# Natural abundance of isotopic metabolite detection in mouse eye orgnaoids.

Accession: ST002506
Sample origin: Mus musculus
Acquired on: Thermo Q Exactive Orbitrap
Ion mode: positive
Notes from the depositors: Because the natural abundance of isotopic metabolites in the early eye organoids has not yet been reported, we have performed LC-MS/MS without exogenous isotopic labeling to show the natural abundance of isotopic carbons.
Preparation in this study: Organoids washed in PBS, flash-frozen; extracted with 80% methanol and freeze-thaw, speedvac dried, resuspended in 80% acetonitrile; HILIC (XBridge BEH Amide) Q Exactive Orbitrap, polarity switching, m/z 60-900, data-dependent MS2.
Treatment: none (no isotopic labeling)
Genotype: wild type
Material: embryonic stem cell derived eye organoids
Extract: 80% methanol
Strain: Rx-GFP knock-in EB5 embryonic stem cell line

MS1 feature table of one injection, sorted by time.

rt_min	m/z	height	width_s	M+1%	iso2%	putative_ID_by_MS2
3.00	702.2109	2.0e6	18	66	45
3.03	502.3160	6.5e6	8	28	4
3.03	226.1800	2.1e6	10	13	-
3.03	244.1905	1.6e6	10	11	-
3.03	503.3758	1.3e6	13	26	-
3.03	485.2891	1.0e6	8	33	-
3.03	209.1534	9.4e5	10	-	-
3.03	431.1781	8.5e5	15	-	-
3.05	228.1957	4.0e6	10	13	-	C13H26NO2+
3.05	414.2147	3.4e6	10	-	-
3.05	354.3362	1.5e6	8	25	-
3.08	393.2855	2.9e7	10	22	3
3.08	376.2586	4.1e6	10	19	-
3.08	398.2407	2.1e6	10	19	-
3.08	352.3205	1.3e6	10	24	-
3.11	531.4071	1.0e7	13	30	4
3.11	400.3051	5.6e6	8	22	-
3.11	298.2736	4.7e6	8	18	-
3.11	356.2790	3.0e6	7	17	-
3.11	465.2605	1.6e6	8	22	-
3.11	603.4272	1.5e6	13	35	-
3.11	418.2428	1.4e6	8	-	-
3.11	776.2284	1.4e6	23	67	55
3.11	405.2599	1.0e6	8	-	-
3.11	421.2345	1.0e6	8	-	-
3.11	858.1729	9.8e5	15	74	60
3.11	438.3782	9.7e5	7	-	-
3.11	424.3625	9.1e5	8	-	-
3.11	482.4046	8.4e5	8	-	-
3.11	338.3413	7.9e5	8	-	-
3.14	444.3312	4.9e6	7	27	-
3.14	488.3575	3.7e6	8	29	-
3.14	296.2580	3.0e6	8	19	-
3.14	234.1850	2.3e6	8	15	-
3.14	280.2631	1.4e6	10	23	-
3.14	509.2867	1.4e6	8	26	-
3.14	449.2865	1.3e6	10	26	-
3.14	294.2423	1.1e6	8	-	-
3.14	305.2142	9.8e5	8	-	-
3.14	468.3887	9.3e5	8	-	-
